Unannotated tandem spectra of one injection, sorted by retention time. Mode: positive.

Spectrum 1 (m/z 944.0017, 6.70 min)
peak 177.074 214
peak 189.012 145
peak 213.110 143
peak 251.123 127
peak 316.798 111
peak 337.052 124
peak 338.068 137
peak 367.130 130
peak 375.019 174
peak 395.936 130
peak 604.179 132
peak 624.197 100
peak 631.089 100
peak 632.062 100
peak 635.062 116
peak 734.432 108
peak 831.111 124
peak 943.995 999

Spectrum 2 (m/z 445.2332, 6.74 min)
peak 106.051 110
peak 161.127 62
peak 177.022 157
peak 225.074 100
peak 231.019 60
peak 233.059 127
peak 233.084 214
peak 234.083 124
peak 245.231 62
peak 259.029 98
peak 315.092 50
peak 333.115 53
peak 343.161 71
peak 425.358 53
peak 440.249 63
peak 443.310 87
peak 443.340 78
peak 445.240 999

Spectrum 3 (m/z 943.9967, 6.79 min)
peak 177.096 144
peak 337.111 244
peak 339.133 137
peak 365.132 153
peak 379.109 128
peak 438.961 156
peak 494.090 115
peak 598.856 103
peak 720.938 122
peak 731.095 91
peak 847.319 50
peak 903.196 78
peak 928.586 137
peak 943.989 999

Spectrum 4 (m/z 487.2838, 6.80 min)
peak 185.001 158
peak 233.066 126
peak 263.050 824
peak 264.039 243
peak 277.149 136
peak 319.113 399
peak 321.117 150
peak 375.102 134
peak 375.166 644
peak 376.146 87
peak 376.180 300
peak 377.190 106
peak 431.235 999
peak 432.140 93
peak 432.231 93
peak 433.236 145
peak 438.957 117
peak 450.344 106

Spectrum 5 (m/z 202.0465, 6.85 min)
peak 87.027 65
peak 202.050 999

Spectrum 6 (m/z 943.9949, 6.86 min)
peak 261.084 114
peak 276.058 101
peak 312.966 65
peak 337.101 179
peak 365.115 62
peak 391.060 88
peak 436.021 86
peak 464.873 105
peak 531.291 65
peak 549.229 93
peak 554.295 90
peak 603.241 105
peak 626.960 75
peak 633.169 95
peak 746.940 84
peak 905.283 69
peak 923.481 97
peak 943.995 999

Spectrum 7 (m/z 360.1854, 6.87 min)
peak 105.030 176
peak 163.051 202
peak 163.078 999
peak 164.047 161
peak 164.084 211
peak 226.954 100
peak 238.991 81

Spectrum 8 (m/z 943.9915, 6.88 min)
peak 179.111 179
peak 337.100 166
peak 339.067 88
peak 357.147 143
peak 390.804 143
peak 390.975 127
peak 592.180 179
peak 603.203 104
peak 629.157 124
peak 683.304 91
peak 735.266 49
peak 943.986 999

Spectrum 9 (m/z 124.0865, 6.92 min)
peak 116.970 76
peak 124.090 999

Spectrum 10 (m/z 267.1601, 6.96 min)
peak 249.144 999

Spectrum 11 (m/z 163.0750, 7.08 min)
peak 105.031 277
peak 163.075 999

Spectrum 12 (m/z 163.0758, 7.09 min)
peak 105.026 258
peak 121.937 34
peak 163.078 999

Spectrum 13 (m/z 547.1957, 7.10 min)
peak 233.079 165
peak 234.085 45
peak 337.104 999
peak 338.055 50
peak 338.112 219

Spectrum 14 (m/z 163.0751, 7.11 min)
peak 105.034 274
peak 163.076 999

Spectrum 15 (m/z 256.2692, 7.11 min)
peak 163.066 618
peak 199.158 491
peak 220.215 999
peak 237.213 190

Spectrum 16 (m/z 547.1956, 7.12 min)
peak 233.079 104
peak 337.104 999
peak 338.103 330
peak 339.120 66

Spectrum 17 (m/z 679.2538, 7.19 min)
peak 337.104 567
peak 338.105 85
peak 353.270 62
peak 365.135 999
peak 366.137 184
peak 367.137 50

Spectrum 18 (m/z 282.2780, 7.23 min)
peak 81.073 340
peak 128.109 308
peak 137.136 346
peak 142.128 281
peak 153.128 691
peak 165.121 265
peak 177.120 286
peak 177.166 464
peak 184.175 524
peak 185.151 275
peak 193.099 232
peak 198.171 238
peak 241.205 281
peak 244.943 248
peak 247.193 286
peak 247.250 313
peak 265.251 999
peak 266.273 248

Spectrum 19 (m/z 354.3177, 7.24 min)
peak 113.022 229
peak 113.077 158
peak 131.094 272
peak 147.078 174
peak 163.111 213
peak 165.132 265
peak 175.120 138
peak 217.047 213
peak 230.194 304
peak 231.142 288
peak 251.278 197
peak 299.200 190
peak 313.294 565
peak 316.299 186
peak 331.274 371
peak 331.306 999
peak 352.186 190
peak 354.322 726

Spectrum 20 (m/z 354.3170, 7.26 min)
peak 99.060 127
peak 113.079 88
peak 131.068 114
peak 132.088 92
peak 145.107 103
peak 149.031 97
peak 167.125 93
peak 233.071 88
peak 251.169 80
peak 283.137 112
peak 313.302 202
peak 314.219 85
peak 331.305 806
peak 332.298 243
peak 333.305 95
peak 349.302 153
peak 350.257 100
peak 354.319 999

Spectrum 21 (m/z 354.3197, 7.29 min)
peak 97.008 81
peak 99.065 115
peak 117.078 79
peak 147.056 92
peak 159.121 101
peak 166.098 84
peak 222.045 74
peak 247.207 92
peak 261.212 76
peak 295.288 73
peak 313.296 228
peak 314.301 180
peak 329.236 68
peak 331.258 173
peak 331.304 698
peak 332.305 224
peak 333.308 94
peak 354.318 999

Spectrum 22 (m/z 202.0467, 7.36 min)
peak 200.955 199
peak 200.985 148
peak 201.064 129
peak 201.983 180
peak 202.054 999
peak 202.102 132

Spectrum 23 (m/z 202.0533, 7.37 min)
peak 86.062 171
peak 160.045 166
peak 178.004 158
peak 202.052 999

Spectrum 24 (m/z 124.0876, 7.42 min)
peak 97.071 99
peak 124.087 999

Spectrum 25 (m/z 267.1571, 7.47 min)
peak 169.042 148
peak 207.205 108
peak 267.155 999

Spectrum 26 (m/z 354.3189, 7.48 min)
peak 129.062 93
peak 147.049 99
peak 239.219 119
peak 249.205 81
peak 253.254 89
peak 261.095 71
peak 269.226 67
peak 289.253 87
peak 295.120 93
peak 313.212 81
peak 331.304 999
peak 332.264 79
peak 332.297 127
peak 349.313 235
peak 352.233 85
peak 354.322 465

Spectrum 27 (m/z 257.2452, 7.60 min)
peak 89.059 131
peak 97.066 134
peak 103.072 110
peak 117.092 272
peak 125.096 128
peak 151.984 141
peak 167.138 136
peak 187.171 146
peak 195.209 118
peak 238.231 92
peak 239.110 126
peak 257.243 999

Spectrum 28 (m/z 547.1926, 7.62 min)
peak 233.081 266
peak 234.088 42
peak 308.145 53
peak 337.013 53
peak 337.103 999
peak 338.110 222
peak 339.111 46

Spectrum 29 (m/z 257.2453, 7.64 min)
peak 85.098 999
peak 163.115 439
peak 191.062 515
peak 198.836 575

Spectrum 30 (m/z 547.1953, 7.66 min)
peak 233.074 104
peak 337.105 999
peak 338.102 273

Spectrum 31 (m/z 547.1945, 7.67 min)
peak 233.057 155
peak 233.082 293
peak 235.087 41
peak 261.110 43
peak 319.230 41
peak 337.104 999
peak 338.098 281

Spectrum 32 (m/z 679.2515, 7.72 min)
peak 337.102 463
peak 338.111 108
peak 365.136 999
peak 366.140 280

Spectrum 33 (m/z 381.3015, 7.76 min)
peak 88.054 514
peak 165.161 455
peak 193.126 617
peak 255.295 279
peak 343.147 661
peak 360.182 999

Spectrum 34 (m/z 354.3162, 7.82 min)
peak 101.042 188
peak 133.086 216
peak 145.086 200
peak 195.149 140
peak 216.908 137
peak 217.159 155
peak 222.047 203
peak 269.038 158
peak 285.036 152
peak 295.256 134
peak 313.283 656
peak 316.374 152
peak 331.304 999
peak 332.025 158
peak 332.312 583
peak 349.272 155
peak 349.306 161
peak 354.321 556

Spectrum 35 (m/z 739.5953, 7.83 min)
peak 118.098 65
peak 191.138 56
peak 207.136 51
peak 232.173 46
peak 236.154 77
peak 365.128 109
peak 380.251 57
peak 381.234 49
peak 381.299 999
peak 382.295 119
peak 383.274 53
peak 383.306 138
peak 489.450 61
peak 736.571 54
peak 736.599 73
peak 736.633 83
peak 737.219 53
peak 737.632 53

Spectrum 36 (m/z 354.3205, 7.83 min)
peak 97.105 106
peak 99.053 101
peak 113.080 130
peak 126.140 75
peak 131.091 97
peak 148.087 93
peak 163.097 76
peak 167.165 93
peak 201.040 69
peak 222.034 65
peak 313.272 115
peak 313.297 156
peak 331.304 999
peak 332.306 276
peak 333.291 167
peak 346.333 71
peak 349.307 143
peak 354.319 668

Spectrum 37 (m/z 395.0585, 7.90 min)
peak 135.001 151
peak 223.082 145
peak 224.141 75
peak 335.142 164
peak 337.106 999
peak 338.066 124
peak 338.109 256
peak 347.201 78
peak 359.149 100
peak 393.024 140
peak 393.231 70
peak 393.264 102

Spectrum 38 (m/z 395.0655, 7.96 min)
peak 159.129 235
peak 163.125 104
peak 252.134 110
peak 260.082 116
peak 271.094 202
peak 337.058 293
peak 337.107 999
peak 338.048 122
peak 338.099 98
peak 353.298 147
peak 393.222 73

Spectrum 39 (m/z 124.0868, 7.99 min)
peak 113.489 64
peak 124.084 999

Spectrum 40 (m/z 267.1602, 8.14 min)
peak 266.123 181
peak 266.154 136
peak 267.158 999
peak 267.206 54

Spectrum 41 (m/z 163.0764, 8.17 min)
peak 105.034 131
peak 163.077 999

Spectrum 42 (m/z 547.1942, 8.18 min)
peak 233.084 239
peak 234.085 66
peak 296.255 40
peak 337.106 999
peak 338.121 236
peak 349.202 43
peak 365.116 48

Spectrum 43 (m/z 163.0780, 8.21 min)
peak 105.035 136
peak 105.125 35
peak 163.079 999

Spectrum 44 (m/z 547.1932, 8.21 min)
peak 213.180 42
peak 233.052 115
peak 233.078 74
peak 307.172 52
peak 337.055 209
peak 337.102 999
peak 338.024 59
peak 338.101 79
peak 339.122 64
peak 420.987 50
peak 511.363 41

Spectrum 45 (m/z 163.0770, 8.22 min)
peak 105.025 71
peak 106.030 88
peak 121.041 141
peak 163.075 999

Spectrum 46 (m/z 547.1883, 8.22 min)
peak 113.135 71
peak 233.053 96
peak 233.076 155
peak 264.060 69
peak 331.280 46
peak 337.026 72
peak 337.106 999
peak 338.085 193
peak 338.111 166
peak 339.111 48
peak 379.280 48
peak 461.686 41

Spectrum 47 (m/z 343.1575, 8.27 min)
peak 105.022 206
peak 105.034 323
peak 163.072 999
peak 164.079 210
peak 165.891 73
peak 323.309 115
peak 341.262 172

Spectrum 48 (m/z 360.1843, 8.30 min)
peak 105.035 93
peak 163.027 111
peak 163.074 999
peak 164.086 261
peak 318.964 101
peak 319.023 84
peak 341.304 114
peak 342.299 135

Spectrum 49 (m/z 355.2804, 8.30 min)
peak 101.019 157
peak 114.082 185
peak 191.141 160
peak 248.166 139
peak 267.126 210
peak 275.241 148
peak 297.293 62
peak 315.292 80
peak 331.300 305
peak 332.285 204
peak 332.321 176
peak 333.299 210
peak 349.310 151
peak 355.283 999

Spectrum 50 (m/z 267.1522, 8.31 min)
peak 207.177 527
peak 249.152 823
peak 265.135 999

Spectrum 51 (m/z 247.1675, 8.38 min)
peak 124.065 415
peak 124.084 999

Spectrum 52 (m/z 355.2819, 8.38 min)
peak 183.173 104
peak 313.237 150
peak 315.276 205
peak 331.307 145
peak 355.282 999

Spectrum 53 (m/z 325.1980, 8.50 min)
peak 143.995 789
peak 185.158 666
peak 249.116 824
peak 261.025 999
peak 265.103 684
peak 323.198 596

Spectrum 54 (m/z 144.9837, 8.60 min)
peak 100.060 224
peak 121.970 999
peak 131.963 153
peak 144.987 692

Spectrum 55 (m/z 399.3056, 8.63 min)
peak 101.053 142
peak 163.065 111
peak 299.176 124
peak 337.110 97
peak 339.127 100
peak 397.287 100
peak 397.319 129
peak 397.364 53
peak 397.374 82
peak 399.311 999

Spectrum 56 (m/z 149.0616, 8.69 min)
peak 105.032 293
peak 149.058 999

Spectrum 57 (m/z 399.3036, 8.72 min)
peak 149.055 804
peak 235.095 862
peak 284.807 999
peak 338.108 862
peak 345.240 549
peak 381.225 980

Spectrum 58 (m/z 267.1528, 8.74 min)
peak 231.136 160
peak 250.150 125
peak 267.156 999

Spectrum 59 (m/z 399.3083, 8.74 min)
peak 90.979 209
peak 111.109 97
peak 233.077 129
peak 251.177 153
peak 251.987 114
peak 299.168 124
peak 337.093 97
peak 338.129 116
peak 397.345 97
peak 399.309 999

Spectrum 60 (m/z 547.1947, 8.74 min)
peak 169.112 115
peak 234.082 131
peak 298.346 131
peak 302.928 124
peak 337.020 115
peak 337.042 131
peak 337.107 999
peak 338.084 367
peak 338.113 215
peak 339.087 92
peak 405.185 53
peak 530.368 119

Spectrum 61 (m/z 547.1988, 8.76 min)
peak 203.111 92
peak 211.079 92
peak 233.075 308
peak 234.084 85
peak 235.136 99
peak 261.110 90
peak 305.142 138
peak 309.258 68
peak 323.296 77
peak 334.130 92
peak 336.917 63
peak 337.030 211
peak 337.103 999
peak 338.043 85
peak 338.108 260
peak 365.091 58
peak 467.328 83
peak 545.459 60

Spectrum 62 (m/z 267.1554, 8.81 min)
peak 248.069 522
peak 249.105 581
peak 249.126 999
peak 265.131 522
peak 265.242 536

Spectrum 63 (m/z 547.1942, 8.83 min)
peak 214.006 61
peak 223.793 122
peak 233.081 334
peak 235.060 70
peak 305.073 89
peak 337.066 112
peak 337.102 999
peak 338.106 439
peak 339.110 122
peak 347.920 61

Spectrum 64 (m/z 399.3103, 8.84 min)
peak 82.935 147
peak 163.075 182
peak 251.224 156
peak 338.349 88
peak 341.222 132
peak 397.286 88
peak 397.387 397
peak 399.315 999

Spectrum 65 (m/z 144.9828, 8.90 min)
peak 121.912 98
peak 121.963 518
peak 144.980 999

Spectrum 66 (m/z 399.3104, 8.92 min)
peak 163.076 166
peak 254.021 84
peak 337.124 66
peak 338.055 48
peak 338.109 46
peak 339.114 59
peak 381.300 93
peak 397.212 121
peak 397.276 95
peak 399.312 999

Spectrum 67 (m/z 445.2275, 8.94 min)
peak 132.102 135
peak 234.089 124
peak 315.098 380
peak 343.167 37
peak 371.173 151
peak 389.128 108
peak 389.148 124
peak 390.187 165
peak 443.322 185
peak 445.227 999

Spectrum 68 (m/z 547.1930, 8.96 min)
peak 211.014 92
peak 233.071 283
peak 243.131 97
peak 261.114 144
peak 292.095 107
peak 313.175 144
peak 337.016 97
peak 337.105 999
peak 337.832 81
peak 338.036 79
peak 338.110 572
peak 339.116 144
peak 341.055 47
peak 365.151 55
peak 490.044 100

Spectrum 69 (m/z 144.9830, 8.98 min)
peak 103.942 120
peak 121.938 95
peak 121.969 999
peak 123.965 109
peak 144.981 798

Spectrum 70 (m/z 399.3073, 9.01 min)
peak 208.899 170
peak 253.167 166
peak 261.123 176
peak 337.085 124
peak 339.104 176
peak 340.334 114
peak 395.696 78
peak 399.307 999

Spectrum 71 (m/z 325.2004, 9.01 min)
peak 265.148 146
peak 306.188 99
peak 307.230 146
peak 323.123 73
peak 323.188 111
peak 325.197 999

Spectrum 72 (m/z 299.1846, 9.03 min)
peak 109.105 999
peak 252.867 901
peak 257.125 655
peak 264.047 917
peak 279.236 655

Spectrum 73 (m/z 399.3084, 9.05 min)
peak 150.058 640
peak 156.053 879
peak 163.077 746
peak 165.082 213
peak 312.944 906
peak 337.087 466
peak 341.093 999
peak 397.092 386

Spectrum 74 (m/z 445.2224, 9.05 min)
peak 179.067 652
peak 202.977 368
peak 234.086 284
peak 255.124 319
peak 258.958 485
peak 315.075 222
peak 315.107 132
peak 371.163 416
peak 389.142 319
peak 391.247 291
peak 431.043 291
peak 443.315 999
peak 443.351 340

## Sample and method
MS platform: maXis
Study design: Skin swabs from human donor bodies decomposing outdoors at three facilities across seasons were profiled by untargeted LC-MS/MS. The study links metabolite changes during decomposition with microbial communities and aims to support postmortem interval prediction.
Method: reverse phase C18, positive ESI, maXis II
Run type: blank
Title: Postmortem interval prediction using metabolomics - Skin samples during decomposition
